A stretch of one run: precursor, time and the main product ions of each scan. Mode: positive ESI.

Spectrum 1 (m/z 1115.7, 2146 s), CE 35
759.2:903 760.2:895 761.3:538 765.3:431 775.9:487 777.1:873 778.1:870 779.1:648 962.3:953 963.1:999

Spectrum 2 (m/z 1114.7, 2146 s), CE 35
433.4:291 454.2:322 523.2:325 583.4:315 690.8:604 812.4:457 822.8:418 962.6:280 967.6:387 1096.7:999

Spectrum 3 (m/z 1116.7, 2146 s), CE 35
339.3:228 340.3:192 499.3:337 767.4:389 833.7:276 909.5:418 923.8:999 970.9:192 979.6:501 983.1:373

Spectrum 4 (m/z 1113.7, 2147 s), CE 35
354.2:482 512.5:465 514.6:385 703.6:767 960.8:927 967.6:969 1010.6:689 1013.0:723 1053.6:999 1081.7:597

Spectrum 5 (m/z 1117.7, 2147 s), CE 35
442.5:133 520.2:211 831.6:215 865.0:306 870.6:329 965.2:234 966.7:999 968.5:586 1081.6:316 1098.8:397

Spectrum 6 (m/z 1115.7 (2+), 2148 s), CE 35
758.3:444 759.3:881 760.2:921 761.3:601 776.2:670 777.1:795 778.1:999 779.1:606 962.2:742 963.1:969

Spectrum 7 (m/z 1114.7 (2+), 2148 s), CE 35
330.2:326 432.1:342 521.5:264 525.3:327 806.5:621 887.5:249 906.9:850 962.8:229 968.6:999 1053.9:386

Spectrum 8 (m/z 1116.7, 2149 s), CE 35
516.3:538 524.2:504 750.5:427 949.4:728 972.7:670 980.6:999 1008.0:732 1079.3:829 1097.8:468 1099.1:763

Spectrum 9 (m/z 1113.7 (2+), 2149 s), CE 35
495.5:508 516.7:999 519.2:519 523.2:476 606.4:883 657.7:694 743.3:244 963.8:829 966.5:303 1070.6:569

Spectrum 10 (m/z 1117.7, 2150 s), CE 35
444.5:738 524.6:578 606.6:490 706.5:417 722.5:588 800.6:437 949.5:454 966.7:999 1015.8:697 1071.0:535

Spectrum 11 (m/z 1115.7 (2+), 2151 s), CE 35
758.4:476 759.4:769 760.2:771 761.2:502 776.1:396 777.1:876 778.1:861 779.1:552 962.1:999 963.3:696

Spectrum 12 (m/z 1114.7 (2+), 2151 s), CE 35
456.2:237 708.6:467 962.6:492 968.3:999 1014.4:145

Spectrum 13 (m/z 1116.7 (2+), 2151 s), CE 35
343.3:521 504.4:324 514.3:892 633.6:552 682.6:606 881.5:480 998.8:402 1054.7:562 1085.0:487 1347.0:999

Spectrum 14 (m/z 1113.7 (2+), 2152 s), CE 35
397.2:232 411.2:447 512.5:349 513.4:405 519.2:515 629.6:278 701.6:387 967.8:291 996.7:225 1022.7:999

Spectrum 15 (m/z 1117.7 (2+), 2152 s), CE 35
429.7:460 431.5:364 443.6:248 516.2:688 711.7:488 840.6:254 918.8:405 967.9:999 983.3:289 997.7:669

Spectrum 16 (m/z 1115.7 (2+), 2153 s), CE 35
759.3:846 760.3:999 761.2:632 777.1:996 778.1:827 779.0:572 961.2:477 962.2:985 963.1:812 964.1:674

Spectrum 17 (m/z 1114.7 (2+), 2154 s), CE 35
424.1:744 425.4:522 524.5:520 543.4:379 866.6:731 965.8:599 966.9:370 1011.8:615 1037.5:999 1661.6:586

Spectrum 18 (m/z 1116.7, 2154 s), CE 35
337.3:342 634.5:611 636.8:480 706.5:888 805.5:821 839.3:347 948.9:666 965.7:652 966.6:999 979.6:483

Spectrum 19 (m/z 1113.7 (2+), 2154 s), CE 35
386.6:798 515.6:596 521.5:518 688.8:970 703.5:829 739.5:441 787.8:602 963.7:482 1080.8:457 1095.2:999

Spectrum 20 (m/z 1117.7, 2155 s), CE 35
425.0:616 501.1:779 549.4:509 728.1:914 757.3:899 936.7:870 983.8:535 1024.6:819 1032.7:808 1034.9:999

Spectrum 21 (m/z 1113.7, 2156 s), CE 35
597.2:285 759.2:430 760.3:530 761.3:329 777.3:381 778.2:338 961.3:353 962.2:708 963.2:999 964.3:425

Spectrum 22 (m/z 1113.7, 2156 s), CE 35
506.3:353 743.3:369 885.6:481 888.6:406 962.8:338 963.8:514 1011.7:665 1052.7:328 1069.8:999 1078.9:393

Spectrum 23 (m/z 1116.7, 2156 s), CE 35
510.4:516 524.6:748 610.3:527 801.9:507 948.4:992 967.6:580 987.3:652 1013.8:999 1098.4:622 1099.4:795

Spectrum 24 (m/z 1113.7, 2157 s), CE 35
629.6:277 699.4:200 743.7:409 945.7:182 961.6:699 980.6:182 1006.5:329 1051.7:644 1095.7:999 1096.6:413

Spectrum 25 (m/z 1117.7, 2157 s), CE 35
449.3:818 474.3:660 522.2:509 538.6:459 596.5:835 598.4:665 616.1:729 777.5:615 797.0:635 964.5:999

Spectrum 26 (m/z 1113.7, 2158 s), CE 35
597.2:207 759.3:375 760.3:462 761.3:270 777.1:272 778.1:265 961.2:246 962.3:737 963.3:999 964.2:560

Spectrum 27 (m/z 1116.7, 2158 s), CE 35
343.6:494 521.3:889 612.8:797 613.8:465 627.7:798 761.0:836 761.8:476 766.1:999 963.9:469 1013.8:683

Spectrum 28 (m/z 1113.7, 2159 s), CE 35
343.3:410 452.5:631 744.5:359 806.5:410 822.9:411 962.4:160 963.8:999 1011.6:255 1084.8:110

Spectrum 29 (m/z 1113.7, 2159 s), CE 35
311.6:579 422.4:326 461.2:608 905.3:377 1014.6:148 1040.0:242 1051.3:999

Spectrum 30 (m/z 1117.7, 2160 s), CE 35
424.6:999 502.2:696 505.9:350 602.6:524 613.2:452 810.2:278 815.6:312 904.4:258 968.7:469 1069.8:352

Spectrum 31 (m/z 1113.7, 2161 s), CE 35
611.5:207 759.3:387 760.3:339 761.2:313 777.1:227 778.2:276 961.2:301 962.2:839 963.2:999 964.2:537

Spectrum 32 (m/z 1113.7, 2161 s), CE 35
445.5:488 461.3:237 515.1:570 617.7:614 704.2:169 803.8:350 899.2:124 931.2:631 966.8:362 1052.4:999

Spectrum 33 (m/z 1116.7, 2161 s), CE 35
431.8:204 449.6:238 597.4:358 760.4:999 761.4:479 948.0:413 963.6:786 964.6:551 965.4:640 1096.8:260

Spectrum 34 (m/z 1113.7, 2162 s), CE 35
430.4:138 507.2:422 523.2:242 630.7:789 725.8:154 796.3:999 903.6:528 1013.8:244 1051.8:137

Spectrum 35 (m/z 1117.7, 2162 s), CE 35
516.1:787 525.4:742 761.2:373 938.8:509 962.6:263 979.9:373 990.3:275 1015.8:320 1031.4:999 1056.5:910

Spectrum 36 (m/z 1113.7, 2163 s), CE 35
597.2:260 759.2:368 760.3:525 761.3:275 777.1:221 778.1:260 961.4:416 962.4:850 963.3:999 964.2:659

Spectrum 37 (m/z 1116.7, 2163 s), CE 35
448.4:493 599.4:478 760.1:585 761.3:517 778.0:999 779.4:365 963.1:754 963.9:369 964.7:480 967.9:369

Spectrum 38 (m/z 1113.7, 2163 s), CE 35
392.4:999 521.3:383 524.5:445 630.6:203 982.5:532 1097.0:446

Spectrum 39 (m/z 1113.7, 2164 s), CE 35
501.3:326 788.7:499 930.8:177 949.3:222 962.6:523 968.0:329 988.7:237 1013.6:999

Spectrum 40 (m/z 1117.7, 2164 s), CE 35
340.5:676 343.5:999 424.3:565 455.4:776 515.3:342 517.7:509 524.2:872 741.7:326 970.5:462 1013.6:621

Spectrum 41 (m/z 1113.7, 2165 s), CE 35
597.2:227 759.2:293 760.2:433 761.2:349 777.1:213 778.1:261 961.4:259 962.3:680 963.3:999 964.3:604

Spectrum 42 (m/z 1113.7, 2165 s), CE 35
434.3:557 520.4:237 522.2:999 662.6:590 744.2:791 962.5:775 1010.0:960 1036.3:473

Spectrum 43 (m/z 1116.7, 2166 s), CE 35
449.6:826 759.5:317 760.1:400 761.5:401 778.1:308 779.7:372 963.0:637 963.9:999 964.6:537 966.0:351

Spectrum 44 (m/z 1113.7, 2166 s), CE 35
337.4:155 399.6:185 629.7:138 743.2:782 968.0:582 1027.0:999 1051.2:174 1095.3:482

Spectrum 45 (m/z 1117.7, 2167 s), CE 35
326.6:382 343.4:517 458.1:469 516.1:460 607.0:999 743.3:658 747.3:251 762.5:271 1013.7:428 1092.7:672

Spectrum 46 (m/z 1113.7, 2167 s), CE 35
597.2:211 759.3:325 760.3:417 761.3:271 777.2:239 778.1:264 961.2:314 962.3:842 963.2:999 964.3:513

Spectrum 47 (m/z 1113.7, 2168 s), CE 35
461.5:552 511.1:999 629.5:252 631.0:808 805.7:425 806.4:646 901.9:787 906.6:299 1052.8:204 1070.7:651

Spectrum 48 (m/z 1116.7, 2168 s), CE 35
429.5:250 453.8:235 610.6:245 759.6:438 760.3:705 762.5:263 870.7:215 963.1:422 964.3:999 965.4:783

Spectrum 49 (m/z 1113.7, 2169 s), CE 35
341.5:999 504.4:447 716.6:64 805.7:542 822.3:335 964.8:86 1014.1:721 1051.5:566 1052.8:794

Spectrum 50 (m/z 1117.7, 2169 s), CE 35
519.5:433 525.6:317 634.6:326 721.3:503 781.2:400 791.6:999 804.3:490 969.0:579 971.5:338 1037.7:678

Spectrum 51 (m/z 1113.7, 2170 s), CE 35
611.5:206 759.2:349 760.2:445 761.2:288 777.0:300 778.1:265 961.4:366 962.2:759 963.2:999 964.2:547

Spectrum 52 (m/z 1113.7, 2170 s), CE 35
428.4:999 439.5:832 462.4:601 523.5:455 524.4:590 862.8:457 962.8:304 1014.1:603 1054.2:291 1086.6:821

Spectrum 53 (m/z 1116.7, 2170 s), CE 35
450.7:252 598.5:404 611.6:306 759.5:381 760.3:385 761.3:249 778.9:395 963.3:999 964.2:727 1071.9:318

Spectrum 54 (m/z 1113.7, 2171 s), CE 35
342.4:999 440.2:527 518.5:442 630.8:417 699.6:361 787.4:793 967.7:363 1013.7:610 1029.5:416 1051.5:791

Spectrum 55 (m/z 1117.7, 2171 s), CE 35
353.5:594 423.2:999 555.2:473 598.3:479 599.2:656 600.1:898 617.4:430 801.5:576 815.4:606 1054.8:500

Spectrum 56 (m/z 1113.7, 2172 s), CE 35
596.3:221 759.2:426 760.3:422 761.3:340 777.3:266 778.2:252 961.2:263 962.2:884 963.3:999 964.3:673

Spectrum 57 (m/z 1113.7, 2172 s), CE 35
518.4:369 726.0:349 788.6:999 834.1:238 925.1:268 942.6:241 1011.6:528 1012.8:472 1052.3:280 1053.3:207

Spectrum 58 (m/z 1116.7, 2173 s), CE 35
449.6:577 505.4:767 523.2:353 617.4:392 760.8:587 762.5:384 815.5:625 929.6:569 1054.7:999 1098.4:805

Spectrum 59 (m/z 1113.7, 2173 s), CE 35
515.5:381 639.5:378 743.4:565 805.5:429 847.6:408 905.3:366 959.3:493 1013.7:999 1036.4:607 1051.5:794

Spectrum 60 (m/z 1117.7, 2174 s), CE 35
337.4:406 450.5:610 506.5:773 675.5:547 800.7:592 848.6:512 873.9:999 982.7:595 1013.8:580 1072.5:769

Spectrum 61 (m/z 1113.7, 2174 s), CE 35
597.2:262 759.2:419 760.2:462 761.3:289 777.0:247 778.1:368 961.3:282 962.2:999 963.2:982 964.2:664

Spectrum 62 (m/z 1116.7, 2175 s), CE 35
446.4:498 506.4:665 760.7:511 779.4:417 823.7:545 965.5:999 1027.6:466 1048.2:416 1054.9:824 1071.5:665

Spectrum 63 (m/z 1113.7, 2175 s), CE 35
460.3:290 496.3:501 520.5:478 629.8:325 800.6:614 988.5:765 1029.4:350 1037.3:319 1052.4:999 1069.6:329

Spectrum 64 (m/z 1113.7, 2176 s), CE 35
332.2:551 523.0:723 675.5:808 805.5:679 949.2:969 996.8:662 1012.7:986 1028.7:562 1039.9:999 1051.1:920

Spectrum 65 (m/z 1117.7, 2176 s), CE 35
365.2:543 457.4:355 466.2:375 505.3:505 509.1:469 778.4:365 914.3:320 967.6:519 1015.3:482 1099.7:999

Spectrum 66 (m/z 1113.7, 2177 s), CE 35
492.6:629 725.6:602 744.5:566 843.6:543 939.5:999 964.2:396 1015.6:415 1035.4:484 1041.7:303 1070.6:479

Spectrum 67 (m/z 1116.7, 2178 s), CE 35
503.5:523 627.0:490 704.5:419 781.2:524 804.6:575 1017.7:881 1031.1:599 1038.8:464 1069.8:909 1071.7:999

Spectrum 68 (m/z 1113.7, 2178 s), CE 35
629.6:521 758.3:419 925.7:335 938.6:322 949.1:607 962.9:383 964.9:330 977.7:338 1052.8:325 1069.7:999

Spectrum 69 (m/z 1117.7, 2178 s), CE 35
467.9:453 515.5:392 551.7:723 932.1:356 966.2:283 975.4:401 1031.7:302 1072.4:294 1091.5:333 1099.6:999

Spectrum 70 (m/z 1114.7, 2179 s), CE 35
645.3:999 708.5:687 933.6:639 946.3:898 949.6:867 964.6:656 1016.8:810 1053.0:684 1071.4:942 1100.7:667

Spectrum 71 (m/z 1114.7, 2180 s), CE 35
429.4:999 638.6:630 645.4:607 669.4:659 944.5:554 1010.1:750 1029.2:974 1030.0:680 1069.6:936 1097.0:887

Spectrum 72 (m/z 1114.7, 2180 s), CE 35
325.4:352 672.8:291 727.5:441 780.5:233 949.9:405 966.3:248 1015.7:360 1027.9:217 1053.2:208 1070.8:999

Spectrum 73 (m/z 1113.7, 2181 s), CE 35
352.5:513 461.3:768 612.8:719 629.7:788 703.6:643 743.5:999 805.4:734 967.4:474 1068.8:990 1081.8:482

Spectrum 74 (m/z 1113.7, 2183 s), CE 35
364.4:483 629.4:474 732.8:460 1014.1:961 1024.9:556 1030.0:647 1030.7:544 1069.5:593 1070.8:999 1096.7:447

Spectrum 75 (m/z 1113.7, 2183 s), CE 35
780.8:262 795.9:203 824.4:169 910.1:170 963.7:278 1014.5:285 1029.9:231 1039.0:175 1069.7:999 1096.5:457

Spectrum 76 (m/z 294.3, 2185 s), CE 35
249.1:999 276.2:23

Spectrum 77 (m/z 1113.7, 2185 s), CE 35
391.4:71 428.3:165 524.4:184 918.3:164 985.4:154 1027.8:121 1051.0:165 1053.7:93 1070.7:999 1097.5:347

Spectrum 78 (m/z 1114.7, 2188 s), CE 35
490.9:62 854.8:112 865.4:63 967.4:94 1010.6:88 1031.2:152 1071.6:999 1072.5:272 1080.9:81 1098.6:75

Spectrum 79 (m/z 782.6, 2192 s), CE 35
461.2:78 522.5:170 621.5:111 622.7:137 623.7:287 641.4:696 644.0:78 686.4:82 725.5:122 766.4:999

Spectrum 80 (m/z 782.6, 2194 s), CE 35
370.5:78 503.4:206 521.5:71 622.5:484 640.5:380 641.2:119 724.1:122 724.8:71 764.7:154 765.5:999

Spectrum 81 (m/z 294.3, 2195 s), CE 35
173.2:20 249.1:999

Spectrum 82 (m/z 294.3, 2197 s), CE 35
173.2:32 249.1:999

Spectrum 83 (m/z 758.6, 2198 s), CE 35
496.6:81 502.4:36 599.5:999 600.6:434 601.6:146 697.5:47 711.4:78 722.6:35 739.4:78 740.5:97

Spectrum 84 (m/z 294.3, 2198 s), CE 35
173.1:32 249.1:999

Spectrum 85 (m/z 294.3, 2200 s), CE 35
173.2:23 249.1:999 250.2:56

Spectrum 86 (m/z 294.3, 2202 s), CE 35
173.1:31 249.1:999 250.1:73

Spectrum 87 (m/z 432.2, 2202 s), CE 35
263.1:37 267.0:41 281.2:89 369.2:77 387.2:999

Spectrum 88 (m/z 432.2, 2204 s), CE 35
263.1:33 267.1:43 281.1:97 369.3:77 387.1:999 388.1:155

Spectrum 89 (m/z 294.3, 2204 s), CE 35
173.1:30 249.0:999

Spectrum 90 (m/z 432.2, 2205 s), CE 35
264.1:20 266.5:22 268.2:25 281.1:55 282.2:77 369.5:21 370.4:70 387.3:249 388.2:999

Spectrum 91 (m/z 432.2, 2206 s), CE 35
263.1:30 267.0:48 281.2:92 369.2:70 387.2:999 388.2:144

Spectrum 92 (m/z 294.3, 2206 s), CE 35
173.1:29 249.1:999

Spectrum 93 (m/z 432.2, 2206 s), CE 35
264.1:22 267.2:25 268.2:29 281.1:49 282.2:58 370.2:81 387.5:232 388.2:999

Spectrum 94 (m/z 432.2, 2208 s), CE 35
263.1:27 267.1:39 281.2:87 369.2:60 387.1:999 388.2:165

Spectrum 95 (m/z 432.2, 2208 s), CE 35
264.2:21 267.2:26 268.2:34 281.1:45 282.2:67 369.7:28 370.3:52 387.3:217 388.2:999

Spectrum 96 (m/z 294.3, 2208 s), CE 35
173.2:25 249.0:999

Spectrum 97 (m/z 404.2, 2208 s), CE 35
341.2:54 387.0:999

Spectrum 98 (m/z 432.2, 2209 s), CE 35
263.2:30 267.1:55 281.1:102 369.2:58 387.2:999 388.2:141

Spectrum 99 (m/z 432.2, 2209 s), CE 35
263.1:21 264.2:21 267.1:26 268.1:34 281.1:52 282.1:71 370.2:74 387.4:279 388.1:999

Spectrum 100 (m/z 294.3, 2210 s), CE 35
173.1:24 249.1:999

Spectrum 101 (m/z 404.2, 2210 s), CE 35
341.4:20 387.1:999

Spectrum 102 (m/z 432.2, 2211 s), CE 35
263.2:28 267.3:47 281.1:104 369.2:73 387.2:999 388.2:123

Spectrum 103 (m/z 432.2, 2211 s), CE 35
263.2:22 267.2:30 268.1:35 281.1:57 282.2:74 370.3:51 387.5:346 388.2:999

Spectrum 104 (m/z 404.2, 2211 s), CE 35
341.2:25 386.5:112 387.1:999

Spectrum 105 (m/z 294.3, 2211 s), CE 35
173.1:22 249.1:999

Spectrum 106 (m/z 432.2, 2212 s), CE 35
263.2:31 267.1:38 281.1:94 369.2:66 387.2:999 388.2:174

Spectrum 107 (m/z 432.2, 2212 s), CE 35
264.2:22 267.2:26 268.2:33 281.1:62 282.2:67 370.3:76 387.3:266 388.2:999

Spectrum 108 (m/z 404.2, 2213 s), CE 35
341.3:21 386.5:101 387.1:999

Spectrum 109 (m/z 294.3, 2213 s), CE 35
173.0:29 249.1:999

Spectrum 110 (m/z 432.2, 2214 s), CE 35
263.1:37 267.1:47 281.1:82 369.2:52 387.2:999 388.2:129

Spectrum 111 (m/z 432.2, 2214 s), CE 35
264.1:22 267.3:22 268.2:33 281.1:48 282.1:44 370.3:57 388.0:999

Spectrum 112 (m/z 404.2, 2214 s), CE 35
387.0:999

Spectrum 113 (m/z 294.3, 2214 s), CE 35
173.0:25 249.0:999

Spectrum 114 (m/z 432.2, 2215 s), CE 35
263.1:27 267.0:52 281.2:94 369.2:64 387.1:999 388.2:155

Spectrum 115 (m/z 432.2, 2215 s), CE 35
263.0:23 264.0:26 267.2:24 268.2:26 281.2:67 282.2:67 369.4:22 370.3:80 387.4:394 388.2:999

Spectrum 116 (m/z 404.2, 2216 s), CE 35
341.3:24 387.0:999

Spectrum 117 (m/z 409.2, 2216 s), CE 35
217.1:32 245.2:27 289.2:999 349.1:74 363.3:114 364.4:48 378.6:37 379.4:60 390.5:44 391.5:81

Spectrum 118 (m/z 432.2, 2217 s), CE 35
263.1:25 267.0:46 281.1:100 369.2:62 387.2:999 388.2:155

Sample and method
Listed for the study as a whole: Medicago truncatula, blank sample
MS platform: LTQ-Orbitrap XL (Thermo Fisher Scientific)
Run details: treatment: 13C-labeled; tissue: shoot; cultivar: Jemalong A17
Data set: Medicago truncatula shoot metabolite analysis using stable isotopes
